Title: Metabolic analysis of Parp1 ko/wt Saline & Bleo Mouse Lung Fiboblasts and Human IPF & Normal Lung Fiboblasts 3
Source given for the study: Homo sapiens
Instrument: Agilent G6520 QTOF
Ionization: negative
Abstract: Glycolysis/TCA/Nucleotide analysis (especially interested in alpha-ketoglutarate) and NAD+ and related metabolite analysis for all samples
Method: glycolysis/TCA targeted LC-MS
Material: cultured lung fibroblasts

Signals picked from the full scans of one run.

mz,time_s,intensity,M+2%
223.023,790,1.1e3,-
288.907,790,1.1e3,-
292.892,790,5.9e2,-
152.882,791,7.2e2,-
269.245,792,5.9e2,-
136.891,792,5.8e2,-
171.101,792,5.5e2,-
94.979,793,6.2e2,-
248.044,795,5.9e2,-
194.936,796,5.3e2,-
194.905,796,5.2e2,-
195.045,796,4.6e2,-
171.135,797,1.1e3,-
693.980,797,4.8e2,-
136.894,797,4.6e2,-
254.957,798,6.3e2,-
287.909,798,5.7e2,-
909.053,799,5.9e2,-
299.000,799,5.9e2,-
728.992,799,5.3e2,-
173.958,801,4.8e2,-
201.029,802,5.9e2,-
129.090,804,5.9e2,-
194.906,805,6.8e2,-
223.023,807,7.4e2,-
253.217,808,5.2e2,-
868.003,809,4.9e2,-
143.106,810,9.9e2,-
121.030,811,9.3e2,-
248.041,811,7.4e2,-
957.225,811,4.6e2,-
130.087,812,7.8e2,-
233.923,812,5.4e2,-
195.808,813,5.3e2,-
116.071,813,4.9e2,-
241.216,814,9.3e2,-
279.231,814,4.9e2,-
1007.991,815,5.2e2,-
1046.006,816,1.2e3,-
1005.968,816,1.1e3,-
227.200,816,1.0e3,-
1080.008,816,9.9e2,-
1063.019,816,9.0e2,-
603.958,816,9.0e2,-
709.939,816,8.2e2,-
337.236,816,6.2e2,-
269.246,816,4.8e2,-
254.962,818,5.4e2,-
312.909,818,4.8e2,-
274.051,820,5.7e2,-
352.856,821,4.8e2,-
364.889,823,6.6e2,-
729.001,823,4.5e2,-
171.138,824,9.6e2,-
856.986,824,7.3e2,-
197.808,825,6.0e2,-
193.053,827,1.0e3,-
285.101,827,8.3e2,-
199.802,827,6.2e2,-
208.068,828,7.6e2,-
209.933,829,7.3e2,-
181.008,829,4.5e2,-
171.102,831,4.8e2,-
269.246,833,4.8e2,-
192.959,833,4.8e2,-
227.201,834,7.8e2,-
856.975,834,7.8e2,-
208.070,834,5.7e2,-
287.910,834,5.5e2,-
174.951,835,6.9e2,-
174.989,836,6.3e2,-
882.033,836,4.9e2,-
1080.002,838,4.9e2,-
487.283,839,4.8e2,-
882.024,841,4.9e2,-
241.214,842,1.0e3,-
201.028,842,5.1e2,-
162.837,843,4.7e2,-
940.003,843,4.7e2,-
197.807,844,7.0e2,-
223.022,844,6.1e2,-
199.169,845,5.4e2,-
287.913,845,4.8e2,-
1007.993,845,4.7e2,-
248.043,846,7.5e2,-
235.179,847,6.9e2,-
130.086,847,8.5e2,-
171.135,847,7.2e2,-
116.968,848,1.0e3,-
254.957,848,4.5e2,-
258.920,849,1.1e3,-
115.076,849,9.4e2,-
194.905,849,8.3e2,-
968.003,850,1.2e3,-
233.926,850,7.2e2,-
195.031,850,5.5e2,-
487.281,851,6.7e2,-
223.018,852,6.2e2,-
263.048,852,5.5e2,-
209.935,853,7.7e2,-
312.907,853,7.5e2,-
978.972,853,6.3e2,-
330.915,853,6.2e2,-
909.053,853,6.1e2,-
279.231,853,4.6e2,-
174.954,855,8.0e2,-
253.215,855,5.5e2,-
292.891,856,7.9e2,-
171.134,856,7.2e2,-
263.052,856,7.2e2,-
284.265,857,8.9e2,-
241.217,858,9.9e2,-
234.921,858,8.6e2,-
174.990,859,8.6e2,-
162.837,860,5.1e2,-
233.924,861,9.9e2,-
882.015,861,6.4e2,-
136.894,861,4.6e2,-
1063.019,862,6.2e2,-
195.809,862,6.0e2,-
1007.989,862,5.1e2,-
867.996,862,5.0e2,-
159.843,862,4.9e2,-
330.920,862,4.7e2,-
345.082,863,7.1e2,-
250.979,863,5.0e2,-
208.070,864,6.4e2,-
136.934,864,6.2e2,-
118.970,864,5.0e2,-
116.071,864,5.0e2,-
161.839,865,4.8e2,-
176.043,867,8.8e2,-
258.921,867,8.4e2,-
116.970,868,9.3e2,-
152.939,868,7.1e2,-
235.180,868,5.9e2,-
212.928,868,5.4e2,-
882.025,868,5.3e2,-
364.887,869,6.6e2,-
339.031,870,8.0e2,-
223.022,870,6.7e2,-
136.890,870,5.5e2,-
327.013,870,4.5e2,-
284.266,872,1.2e3,-
487.290,872,7.9e2,-
269.246,872,6.5e2,-
268.899,872,5.1e2,-
274.051,873,7.2e2,-
161.842,873,5.5e2,-
121.031,874,9.4e2,-
248.043,874,9.1e2,-
258.922,874,8.7e2,-
250.982,874,6.6e2,-
882.014,874,5.3e2,-
250.040,874,4.7e2,-
208.070,874,4.5e2,-
194.908,875,7.5e2,-
327.018,877,6.8e2,-
345.085,877,5.7e2,-
232.996,877,5.5e2,-
983.995,878,1.0e3,-
209.935,878,9.4e2,-
757.982,878,5.0e2,-
755.981,879,1.0e3,-
193.053,879,8.1e2,-
285.104,879,7.4e2,-
709.942,879,4.5e2,-
174.954,880,1.0e3,-
274.053,880,7.8e2,-
227.197,880,5.5e2,-
199.805,880,4.7e2,-
233.921,881,1.0e3,-
199.165,881,4.6e2,-
116.967,882,9.4e2,-
305.021,882,5.9e2,-
152.938,882,4.9e2,-
470.255,883,7.2e2,-
209.932,883,6.2e2,-
958.231,884,6.7e2,-
208.071,884,5.7e2,-
115.073,885,6.3e2,-
194.904,886,8.2e2,-
130.086,886,6.8e2,-
581.961,886,6.4e2,-
136.936,886,5.7e2,-
174.986,886,4.5e2,-
223.020,886,4.5e2,-
781.024,887,5.1e2,-
199.169,887,4.7e2,-
487.282,888,8.3e2,-
581.954,888,6.6e2,-
782.007,888,4.8e2,-
684.081,889,1.1e3,-
345.088,889,6.7e2,-
253.216,889,6.2e2,-
736.027,889,5.0e2,-
778.014,890,1.1e3,-
619.992,890,7.5e2,-
868.002,890,4.7e2,-
227.201,891,6.7e2,-
